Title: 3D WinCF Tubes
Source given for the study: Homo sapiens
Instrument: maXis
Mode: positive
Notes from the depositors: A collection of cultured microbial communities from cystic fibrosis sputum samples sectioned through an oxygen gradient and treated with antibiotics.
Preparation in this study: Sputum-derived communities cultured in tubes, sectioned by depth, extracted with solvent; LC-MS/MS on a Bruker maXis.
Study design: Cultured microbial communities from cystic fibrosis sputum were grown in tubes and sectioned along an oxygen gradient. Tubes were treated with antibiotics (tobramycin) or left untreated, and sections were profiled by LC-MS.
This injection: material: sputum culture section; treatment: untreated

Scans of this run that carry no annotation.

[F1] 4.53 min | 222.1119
strong (>30%): 179.059
medium (5-30%): 93.020 103.048 118.038 125.030 128.043 128.058 129.057 134.940 152.050 153.042 153.933 156.044 170.058 171.054 180.056 193.073 197.072 207.050 212.021
weak (<5%): 107.049 183.917

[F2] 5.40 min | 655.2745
strong (>30%): 655.275
medium (5-30%): 162.925 172.045 201.141 203.060 256.853 410.158 414.426 554.110 580.678 596.341
weak (<5%): 164.923 166.161 203.100 237.057 341.369 342.119 365.957 376.957 377.892 383.029 390.846 393.223 397.053 409.158 409.194 416.136 422.846 448.271 449.143 466.827 500.143 500.326 507.358 545.162 596.305

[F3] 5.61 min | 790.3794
strong (>30%): 105.069 121.063 184.070 267.127 409.162 410.167
medium (5-30%): 95.079 100.049 111.116 120.077 122.066 140.065 147.063 177.006 185.078 185.097 211.075 249.116 249.254 258.132 264.266 273.191 282.277 311.887 316.164 345.724 355.248 387.176 388.174 400.180 413.201 429.185 463.333 482.833 678.908 697.114

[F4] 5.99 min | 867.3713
strong (>30%): 453.167 454.171
medium (5-30%): 455.168
weak (<5%): 97.065 172.068 432.924 437.193 450.226 454.227 456.169 471.163

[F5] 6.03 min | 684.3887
strong (>30%): 270.184
medium (5-30%): 268.166 271.189
weak (<5%): 52.992 119.083 120.086 125.095 129.098 135.079 136.004 183.128 184.948 220.921 238.747 239.091 251.200 254.243 267.124 268.226 268.259 269.166 269.928 270.284 270.952 271.008 272.194 272.258 277.072 302.200 395.126 437.190 438.184 439.199 453.163 454.170 467.007

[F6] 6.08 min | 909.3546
strong (>30%): 437.192 438.195
medium (5-30%): 119.085 151.005 184.073 277.078 343.830 367.240 379.071 387.082 419.011 429.016 436.164 439.190 491.141 492.141 493.218 495.153 496.155 496.238 497.157 497.417 499.157 499.178 580.131 615.325 625.088 639.051 652.966 739.170 790.148 906.327
weak (<5%): 199.228 415.207 493.324 499.227

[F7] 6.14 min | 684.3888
strong (>30%): 270.184 272.199
medium (5-30%): 271.189 273.203 437.190
weak (<5%): 134.998 135.078 184.070 185.091 221.127 234.222 247.825 253.152 260.941 270.020 271.226 271.289 274.214 275.222 276.252 283.234 286.152 335.172 343.131 353.168 357.134 375.234 415.284 417.162 437.998 438.203 454.166 558.099 573.134 577.372 597.716

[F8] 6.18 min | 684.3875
strong (>30%): 270.183 272.200
medium (5-30%): 54.912 120.961 164.936 178.094 185.078 231.045 250.024 259.985 269.935 270.235 271.188 271.230 273.201 294.178 323.080 356.013 413.189 421.412 430.784 431.057 437.195 438.188 441.900 482.990 495.088 523.083 528.525 535.113 554.264 572.739 577.176 585.060 636.090 681.646

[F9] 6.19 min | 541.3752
strong (>30%): 270.185 272.200
medium (5-30%): 271.186 273.203
weak (<5%): 92.026 130.016 136.060 145.041 159.067 168.004 169.823 172.070 172.998 184.069 185.010 195.097 199.099 227.058 244.065 247.087 251.869 264.094 270.062 270.234 271.043 271.127 273.024 275.175 281.104 292.163 343.123 363.869 414.143 447.156 453.154 489.134

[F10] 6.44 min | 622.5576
strong (>30%): 322.271 323.275
medium (5-30%): 95.085 148.051 173.220 183.001 249.731 298.098 299.063 320.256 321.025 323.312 330.996 335.172 360.154 372.953 396.035 410.252 474.339 477.983 556.307 559.081
weak (<5%): 115.082 120.081 194.121 295.082 320.171 321.256 333.064 335.230 390.948 483.252 501.130 507.237 545.333 573.152

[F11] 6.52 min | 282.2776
strong (>30%): 159.069 172.075 184.074 198.088
medium (5-30%): 61.019 79.051 86.098 100.023 100.989 105.923 107.084 123.113 140.096 144.039 155.070 160.038 172.097 173.081 181.978 182.096 183.065 184.095 185.081 186.090 187.111 193.927 196.067 199.093 200.102 212.072 212.109 212.130 240.124 252.270 267.143 268.164

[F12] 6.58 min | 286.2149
strong (>30%): 159.067 172.074 184.076 286.215
medium (5-30%): 70.958 120.044 120.934 130.061 136.929 145.053 146.061 158.058 160.069 168.084 168.197 169.080 170.062 173.080 175.060 176.067 185.076 186.089 198.090 200.113 202.084 212.102 233.153 284.202
weak (<5%): 143.070 144.037 144.081 148.066 148.088 186.051 187.095 188.065

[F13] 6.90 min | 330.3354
strong (>30%): 330.334
medium (5-30%): 76.872 91.988 97.092 101.065 106.084 113.059 116.072 121.062 124.090 127.020 136.931 146.055 147.063 158.060 159.061 159.083 159.116 170.053 172.073 175.056 176.068 186.096 187.022 188.070 188.105 199.071 199.094 219.040 224.101 237.173 256.076 284.294 312.324 313.331 326.670

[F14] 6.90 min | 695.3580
strong (>30%): 525.225 526.227 695.354
medium (5-30%): 105.106 145.111 149.062 162.983 166.990 177.008 186.025 216.092 229.142 243.026 251.040 273.293 302.214 315.104 330.121 364.255 372.266 380.171 401.326 443.950 482.317 517.179 521.515 526.299 526.885 527.220 529.357 550.331 553.249 553.501 562.277 592.274 640.369

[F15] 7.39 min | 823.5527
strong (>30%): 527.318 528.321
medium (5-30%): 184.071 185.080 526.287 527.204 529.320 550.293
weak (<5%): 124.995 131.125 133.085 136.116 151.029 161.098 171.097 171.141 231.075 319.211 319.289 320.213 326.092 345.942 355.281 357.186 380.221 381.260 419.186 450.994 490.080 528.077 535.220 620.301 633.583 654.562 820.686 821.517

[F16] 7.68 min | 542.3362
strong (>30%): 340.318 357.186 395.272 542.334
medium (5-30%): 102.088 128.063 129.966 133.076 137.126 154.128 169.047 184.078 186.068 187.054 193.118 211.128 212.128 225.144 226.148 230.132 233.064 242.283 243.282 252.917 256.824 284.265 288.889 335.262 347.200 358.189 371.200 395.321 396.276 525.448 540.321 540.417

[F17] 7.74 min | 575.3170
strong (>30%): 379.172
medium (5-30%): 95.077 104.989 133.035 149.019 149.127 184.079 207.183 215.094 234.119 284.259 291.263 323.275 370.298 380.174 381.043 401.334 462.165 575.320
weak (<5%): 125.066 130.082 164.921 216.122 233.174 241.096 249.154 251.125 256.159 281.100 284.162 287.246 297.237 381.166 494.380 497.169 545.189

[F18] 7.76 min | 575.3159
strong (>30%): 379.169
medium (5-30%): 104.991 111.114 124.999 131.068 133.090 133.108 135.111 149.016 150.139 159.041 177.056 215.100 233.108 234.079 246.150 247.950 251.144 272.127 279.187 293.162 319.218 321.240 332.092 343.245 344.786 380.170 381.167 381.195 386.105 392.344 397.179 467.067 483.195 529.243 575.313

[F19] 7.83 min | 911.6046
strong (>30%): 553.334
medium (5-30%): 144.065 171.136 180.151 189.146 191.012 239.244 250.068 355.240 381.245 386.300 419.361 468.236 485.308 492.375 513.136 548.383 553.419 554.335 554.423 555.336 556.333 558.282 575.489 596.457 617.620 629.474 633.505 725.558 729.694 737.391 783.485 800.194 853.671 902.572 911.607

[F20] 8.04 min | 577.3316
strong (>30%): 379.169 407.199
medium (5-30%): 81.066 95.083 98.978 109.099 122.104 123.948 155.010 158.898 184.074 215.096 225.192 233.113 240.241 251.188 261.145 263.145 309.144 326.249 367.205 376.050 377.141 380.177 381.183 389.785 407.077 408.198 408.241 409.201 411.291 439.404 511.129 525.426 575.448 577.326

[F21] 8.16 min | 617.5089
strong (>30%): 617.510
medium (5-30%): 84.086 86.092 87.041 95.897 99.112 100.106 102.973 103.037 118.085 123.113 124.043 126.135 133.088 150.136 161.138 162.993 164.984 177.107 184.065 206.047 221.134 244.080 264.265 283.137 299.128 315.272 352.278 356.282 357.172 415.258 433.254 495.410 519.356 615.403 615.827

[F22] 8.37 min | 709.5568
strong (>30%): 353.264 379.279
medium (5-30%): 111.016 120.965 124.995 163.141 184.072 185.078 186.984 228.117 233.116 257.098 259.885 264.298 275.100 324.174 349.209 351.239 351.283 353.323 353.334 354.268 354.340 356.277 376.393 377.324 379.341 380.284 390.253 421.289 456.274 490.339 567.328 571.480 633.481 667.324

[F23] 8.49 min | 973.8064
strong (>30%): 617.510 618.517
medium (5-30%): 379.280 610.582 619.522 628.617
weak (<5%): 148.042 153.089 176.068 184.119 196.851 202.033 224.088 256.812 258.825 263.255 264.266 272.158 274.116 306.153 363.232 380.280 381.286 409.298 489.236 547.700 586.437 588.402 613.287 613.444 618.887 620.208 620.521 630.419 630.622 900.486

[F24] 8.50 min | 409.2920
strong (>30%): 407.341
medium (5-30%): 86.111 124.999 128.065 149.132 182.082 184.069 195.093 409.290
weak (<5%): 89.056 91.050 101.068 114.063 130.157 133.088 147.117 166.062 169.047 177.157 178.081 185.067 197.112 206.066 209.128 209.211 231.214 253.127 264.266 265.185 265.272 307.217 312.299 326.168 377.710 406.841 407.283

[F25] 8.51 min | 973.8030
strong (>30%): 617.515 618.513
medium (5-30%): 223.178 230.106 256.822 264.268 265.266 288.708 353.280 376.317 379.282 379.327 380.290 381.276 383.949 521.271 606.575 617.014 619.105 619.516 629.585 630.613 631.634 680.505 782.597 794.594 836.685 955.737 969.652
weak (<5%): 262.247 295.229 315.182 343.072 450.062 474.223 500.259

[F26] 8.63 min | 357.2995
strong (>30%): 56.979 86.118 121.096 135.085 135.113 150.131 159.069 160.073 172.076 188.097 240.140 260.135 268.297 297.134 301.102
medium (5-30%): 58.087 109.099 115.057 167.836 254.136 288.207 355.247

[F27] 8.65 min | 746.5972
strong (>30%): 184.071
medium (5-30%): 81.053 85.108 93.066 124.942 181.027 185.075 186.078 204.075 210.045 232.967 263.232 265.247 285.238 319.139 339.294 387.226 479.378 605.547 606.557 607.484 608.556 618.445 746.592
weak (<5%): 127.149 147.006 285.211 308.365 315.276 319.857 320.261 389.288 415.227 609.431 633.622 684.507

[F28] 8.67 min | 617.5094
strong (>30%): 617.509
medium (5-30%): 87.039 99.079 121.096 137.103 141.153 153.088 173.047 177.111 184.084 184.132 194.146 204.138 263.077 290.253 332.306 335.252 341.288 346.275 351.235 364.980 373.253 375.229 388.127 393.984 401.294 418.263 431.279 448.359 455.352 479.422 491.731 579.533 600.456 613.462 615.394

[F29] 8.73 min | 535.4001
strong (>30%): 133.086 264.268 397.366
medium (5-30%): 89.056 111.116 117.085 121.100 124.081 128.072 131.065 134.089 144.077 155.013 177.111 184.070 188.097 199.124 221.138 230.987 239.152 244.118 265.165 277.105 282.273 287.762 299.300 306.215 337.286 389.267 407.259 417.231 417.743 443.272 492.388 532.476 533.440

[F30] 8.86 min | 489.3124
strong (>30%): 489.311
weak (<5%): 131.066 133.099 157.087 166.074 166.092 167.090 177.122 184.078 200.057 201.051 210.057 210.086 230.927 233.074 267.036 269.132 323.105 329.273 333.173 363.168 363.209 374.302 377.277 386.390 390.328 411.884 414.333 443.315 445.787 447.329 455.421 469.339 474.395 487.333 487.382

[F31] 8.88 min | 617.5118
strong (>30%): 617.512
weak (<5%): 91.006 99.945 109.097 146.101 152.149 154.131 157.109 171.198 183.138 184.067 186.110 199.097 204.144 229.193 230.136 234.177 235.984 242.843 267.137 279.231 280.122 283.138 283.265 287.237 301.220 313.269 335.256 336.655 350.349 455.285 478.470 548.388 578.290 598.518 615.591

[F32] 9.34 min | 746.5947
strong (>30%): 184.071
medium (5-30%): 114.097 123.080 155.077 185.073 308.294 312.351 561.495 598.493 603.543 605.550 606.561 612.237 746.598
weak (<5%): 86.091 113.133 124.995 161.111 183.917 184.208 198.147 207.128 266.153 295.318 327.324 406.327 464.223 537.502 551.498 565.549 591.298 600.440 607.550 609.672 633.581 744.528

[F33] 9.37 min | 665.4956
strong (>30%): 665.493
medium (5-30%): 95.083 109.105 136.062 142.130 155.099 157.086 177.140 181.115 184.066 252.270 254.123 278.062 278.178 282.298 283.267 310.151 313.273 326.099 341.304 353.238 354.231 355.244 355.345 390.350 409.245 415.272 495.264 502.506 551.332 552.330 566.125 607.393 608.391 625.013 663.480

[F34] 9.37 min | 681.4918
strong (>30%): 133.082 607.393 663.452 664.452
medium (5-30%): 87.045 108.005 117.088 158.127 166.087 177.110 184.073 199.129 221.130 265.168 289.231 294.239 309.182 313.264 341.339 349.200 353.218 399.142 399.257 430.813 442.276 537.488 538.483 551.333 552.343 608.384 617.506 629.489 665.467 665.640 679.469 679.578

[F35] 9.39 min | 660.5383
strong (>30%): 227.125 313.273 467.373 468.377
medium (5-30%): 81.068 95.094 107.090 111.119 123.113 133.082 134.094 142.125 144.075 151.107 153.127 155.100 177.111 184.069 188.113 199.122 212.881 221.140 229.142 269.176 295.215 351.254 411.347 495.266 502.508 503.503 507.403 520.505 551.331 589.491 607.396 607.488

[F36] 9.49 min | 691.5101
strong (>30%): 549.484 691.512
medium (5-30%): 60.963 95.085 99.076 126.050 135.112 139.110 142.054 150.136 184.076 206.113 211.208 236.127 237.215 261.217 264.255 295.146 299.255 312.192 313.264 353.242 381.144 388.381 409.260 534.434 550.484 551.493 574.523 618.954 622.307 646.308 653.621 688.477 689.502 689.683

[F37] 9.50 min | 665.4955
strong (>30%): 87.042 117.091 665.492
medium (5-30%): 95.087 113.052 119.094 133.085 159.121 184.069 203.119 208.963 212.203 217.195 227.148 237.219 242.279 277.212 282.147 286.182 314.772 335.261 337.274 354.247 368.314 377.276 381.268 391.305 408.253 495.266 521.405 551.323 551.431 555.148 607.407 613.462 663.477

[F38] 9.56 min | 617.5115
strong (>30%): 617.512
medium (5-30%): 89.054 133.093 147.085 155.097 199.116 215.141 228.123 288.234 347.163 371.308 385.355 408.305 414.875 615.460 615.579
weak (<5%): 90.059 121.096 125.130 150.068 171.115 203.139 204.180 230.196 233.213 269.246 271.223 273.266 289.187 336.221 367.255 415.207 432.209 434.327 571.535 611.165

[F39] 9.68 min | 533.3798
strong (>30%): 533.383
medium (5-30%): 89.058 101.065 103.051 119.085 123.088 123.119 145.928 163.901 185.126 187.114 195.109 197.132 225.240 233.192 250.259 251.126 253.148 253.268 258.158 260.052 261.162 264.268 306.128 329.236 340.286 349.233 357.138 358.285 395.212 396.335 416.419 459.280 482.260 489.341 530.551

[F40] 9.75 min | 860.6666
strong (>30%): 89.057 133.085 177.110 184.073 221.136 860.662
medium (5-30%): 67.992 113.129 131.066 161.122 163.062 163.105 175.112 184.105 185.074 205.143 219.123 239.241 253.285 262.247 265.164 274.184 311.213 385.359 415.175 429.403 504.460 518.491 519.494 520.493 591.363 601.514 675.618 801.601 842.597 843.647
